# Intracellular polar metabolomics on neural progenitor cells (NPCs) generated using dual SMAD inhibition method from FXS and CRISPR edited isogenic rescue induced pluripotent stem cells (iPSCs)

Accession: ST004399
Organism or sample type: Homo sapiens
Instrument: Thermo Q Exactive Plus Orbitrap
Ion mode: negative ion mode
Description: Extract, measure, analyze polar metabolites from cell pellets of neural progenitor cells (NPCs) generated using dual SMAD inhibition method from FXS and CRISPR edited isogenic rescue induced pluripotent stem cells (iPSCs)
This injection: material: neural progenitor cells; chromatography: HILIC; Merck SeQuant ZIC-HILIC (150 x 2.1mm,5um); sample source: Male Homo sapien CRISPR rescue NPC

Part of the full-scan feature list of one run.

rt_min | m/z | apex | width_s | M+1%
10.12 | 319.044 | 1.2e5 | 24 | -
10.12 | 241.012 | 1.0e5 | 20 | -
10.12 | 296.959 | 1.0e5 | 6 | -
10.12 | 426.011 | 9.9e4 | 11 | -
10.12 | 103.998 | 8.8e4 | 20 | -
10.12 | 140.071 | 7.9e4 | 20 | -
10.12 | 582.018 | 6.5e4 | 13 | -
10.12 | 314.969 | 6.2e4 | 9 | -
10.12 | 301.050 | 1.7e5 | 13 | 14
10.14 | 262.963 | 1.6e5 | 32 | -
10.14 | 185.111 | 8.3e4 | 14 | -
10.14 | 332.980 | 7.3e4 | 9 | -
10.15 | 357.000 | 8.2e4 | 11 | -
10.17 | 133.050 | 6.1e5 | 19 | -
10.17 | 80.964 | 6.1e5 | 65 | -
10.17 | 183.067 | 1.9e5 | 27 | -
10.17 | 191.093 | 1.1e5 | 13 | -
10.17 | 213.078 | 9.3e4 | 9 | -
10.17 | 94.976 | 9.0e4 | 30 | -
10.17 | 147.055 | 8.5e4 | 16 | -
10.19 | 616.263 | 1.3e5 | 16 | -
10.19 | 182.045 | 9.5e4 | 13 | -
10.19 | 153.055 | 6.4e4 | 6 | -
10.20 | 467.047 | 1.6e5 | 14 | -
10.20 | 456.093 | 8.3e4 | 13 | -
10.22 | 259.022 | 5.3e5 | 16 | 7
10.22 | 96.976 | 4.4e5 | 21 | -
10.22 | 473.082 | 1.1e5 | 16 | -
10.22 | 155.045 | 9.7e4 | 14 | -
10.22 | 96.044 | 8.4e4 | 17 | -
10.22 | 118.950 | 8.3e4 | 43 | -
10.22 | 122.043 | 7.8e4 | 6 | -
10.22 | 615.260 | 4.5e5 | 14 | -
10.22 | 425.006 | 3.7e5 | 13 | -
10.22 | 563.113 | 1.8e5 | 12 | 19
10.22 | 601.244 | 1.8e5 | 14 | -
10.22 | 643.291 | 1.7e5 | 15 | 35
10.22 | 443.098 | 6.8e4 | 14 | 23
10.24 | 146.045 | 5.5e5 | 16 | -
10.24 | 96.008 | 4.8e5 | 14 | -
10.24 | 154.974 | 4.2e5 | 14 | -
10.24 | 607.175 | 4.1e5 | 10 | 26
10.24 | 381.061 | 1.5e5 | 13 | -
10.24 | 460.070 | 7.5e4 | 10 | -
10.24 | 75.771 | 7.0e4 | 6 | -
10.24 | 502.984 | 4.2e5 | 14 | 19
10.24 | 540.993 | 1.8e5 | 13 | -
10.24 | 226.035 | 1.2e5 | 11 | -
10.24 | 569.239 | 8.2e4 | 13 | 32
10.24 | 325.065 | 7.0e4 | 10 | -
10.26 | 629.275 | 4.1e5 | 13 | 32
10.26 | 162.955 | 3.2e5 | 20 | -
10.26 | 130.032 | 1.1e5 | 13 | -
10.26 | 557.015 | 8.5e4 | 15 | 25
10.27 | 459.066 | 5.5e5 | 10 | -
10.27 | 345.040 | 2.5e5 | 13 | 14
10.27 | 520.994 | 2.3e5 | 14 | 23
10.27 | 232.952 | 1.5e5 | 17 | -
10.27 | 303.098 | 1.4e5 | 11 | -
10.27 | 241.083 | 1.3e5 | 16 | -
10.27 | 386.014 | 1.2e5 | 14 | -
10.27 | 479.038 | 1.0e5 | 13 | -
10.29 | 539.005 | 2.4e5 | 14 | 22
10.29 | 306.091 | 6.8e4 | 13 | -
10.29 | 421.066 | 6.1e4 | 14 | -
10.31 | 94.003 | 1.9e5 | 6 | -
10.31 | 203.057 | 1.0e5 | 20 | -
10.31 | 151.061 | 9.7e4 | 14 | -
10.31 | 232.979 | 9.5e4 | 13 | -
10.31 | 96.972 | 9.1e4 | 9 | -
10.31 | 137.046 | 7.2e4 | 7 | -
10.31 | 402.011 | 6.9e4 | 13 | -
10.31 | 232.084 | 6.9e4 | 27 | -
10.33 | 149.046 | 3.6e5 | 27 | -
10.33 | 210.078 | 2.0e5 | 22 | -
10.33 | 109.941 | 1.4e5 | 33 | -
10.33 | 118.997 | 1.3e5 | 19 | -
10.33 | 166.061 | 1.3e5 | 9 | -
10.33 | 164.950 | 1.3e5 | 17 | -
10.33 | 146.054 | 1.2e5 | 16 | -
10.33 | 135.066 | 9.3e4 | 19 | -
10.33 | 188.093 | 8.3e4 | 10 | -
10.33 | 123.030 | 6.6e4 | 6 | -
10.33 | 469.042 | 6.3e4 | 14 | -
10.33 | 114.027 | 6.2e4 | 13 | -
10.36 | 158.071 | 1.3e5 | 26 | -
10.36 | 118.003 | 1.0e5 | 7 | -
10.36 | 135.019 | 9.9e4 | 9 | -
10.36 | 149.035 | 7.1e4 | 9 | -
10.36 | 220.083 | 7.1e4 | 6 | -
10.38 | 149.008 | 5.2e5 | 13 | -
10.38 | 168.990 | 8.7e4 | 16 | -
10.38 | 133.991 | 7.2e4 | 7 | -
10.41 | 96.976 | 4.6e5 | 17 | -
10.41 | 271.057 | 3.8e5 | 10 | 11
10.41 | 89.036 | 3.5e5 | 6 | -
10.41 | 372.858 | 3.2e5 | 29 | -
10.41 | 166.017 | 1.8e5 | 59 | -
10.41 | 139.937 | 1.6e5 | 37 | -
10.41 | 256.917 | 9.2e4 | 30 | -
